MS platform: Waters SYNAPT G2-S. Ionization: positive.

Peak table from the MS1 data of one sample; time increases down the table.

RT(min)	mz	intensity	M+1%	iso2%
6.72	261.185	1.0e3	-	-
6.72	539.282	9.5e2	-	-
6.72	379.211	9.4e2	-	-
6.72	407.204	9.3e2	-	-
6.72	303.158	8.2e2	-	-
6.72	425.215	7.0e2	-	-
6.72	335.183	6.3e2	-	-
6.72	361.162	5.3e2	-	-
6.78	213.146	2.0e3	-	-
6.78	321.168	1.7e3	-	-
6.78	217.159	1.6e3	-	-
6.78	203.106	1.6e3	-	-
6.78	247.132	1.3e3	-	-
6.78	229.160	5.6e2	-	-
6.78	231.174	5.1e2	-	-
6.86	382.259	1.9e3	-	-
6.86	319.190	1.7e3	-	-
6.86	349.198	1.7e3	-	-
6.86	509.235	1.5e3	-	-
6.86	347.184	1.5e3	-	-
6.86	377.229	1.4e3	-	-
6.86	333.169	1.3e3	-	-
6.86	409.220	1.2e3	-	-
6.86	329.174	1.1e3	-	-
6.86	251.201	1.1e3	-	-
6.86	381.261	1.1e3	-	-
6.86	303.196	1.1e3	-	-
6.86	309.205	1.1e3	-	-
6.86	363.179	9.7e2	-	-
6.86	521.272	9.7e2	-	-
6.86	337.199	7.4e2	-	-
6.86	439.231	6.6e2	-	-
6.86	291.194	6.5e2	-	-
6.86	243.211	5.0e2	-	-
6.92	648.334	2.0e3	-	-
6.92	533.234	1.4e3	-	-
6.92	455.224	1.4e3	-	-
6.92	283.242	1.3e3	-	-
6.92	233.190	5.1e2	-	-
7.00	457.181	1.9e3	-	-
7.00	232.997	1.7e3	-	-
7.00	173.133	1.6e3	-	-
7.00	313.214	1.2e3	-	-
7.00	335.185	7.3e2	-	-
7.00	227.180	5.0e2	-	-
7.00	465.248	4.8e2	-	-
7.06	467.223	1.2e3	-	-
7.06	308.208	7.1e2	-	-
7.06	143.086	5.4e2	-	-
7.06	457.238	4.6e2	-	-
7.06	493.241	4.2e2	-	-
7.14	328.141	2.0e3	-	-
7.14	325.162	1.5e3	-	-
7.14	443.226	1.3e3	-	-
7.14	495.218	9.3e2	-	-
7.14	303.230	7.5e2	-	-
7.14	195.089	4.4e2	-	-
7.14	152.063	4.1e2	-	-
7.14	191.143	3.5e2	-	-
7.19	217.105	8.1e2	-	-
7.19	467.231	7.1e2	-	-
7.19	267.156	6.7e2	-	-
7.19	251.181	5.8e2	-	-
7.19	249.147	4.5e2	-	-
7.19	331.152	4.2e2	-	-
7.25	383.166	5.0e2	-	-
7.25	471.256	3.9e2	-	-
7.25	497.236	3.8e2	-	-
7.25	153.068	3.0e2	-	-
7.33	469.241	9.8e2	-	-
7.33	291.159	7.1e2	-	-
7.33	483.257	4.8e2	-	-
7.33	339.157	4.7e2	-	-
7.33	161.097	3.9e2	-	-
7.33	208.945	3.5e2	-	-
7.33	181.072	3.5e2	-	-
7.39	271.188	1.5e3	-	-
7.39	495.256	1.3e3	-	-
7.39	635.373	6.7e2	-	-
7.39	361.198	3.5e2	-	-
7.39	215.889	3.1e2	-	-
7.39	371.205	2.6e2	-	-
7.39	287.198	2.0e2	-	-
7.47	385.220	1.3e3	-	-
7.47	419.204	1.2e3	-	-
7.47	117.960	1.0e3	-	-
7.47	507.254	6.6e2	-	-
7.47	140.996	3.9e2	-	-
7.47	261.130	2.8e2	-	-
7.47	347.220	2.6e2	-	-
7.47	352.254	2.4e2	-	-
7.53	405.224	1.5e3	-	-
7.53	407.201	1.1e3	-	-
7.53	397.185	6.4e2	-	-
7.53	231.138	6.3e2	-	-
7.53	116.973	3.2e2	-	-
7.53	110.010	2.8e2	-	-
7.60	493.277	2.0e3	-	-
7.60	323.183	1.0e3	-	-
7.60	537.264	5.5e2	-	-
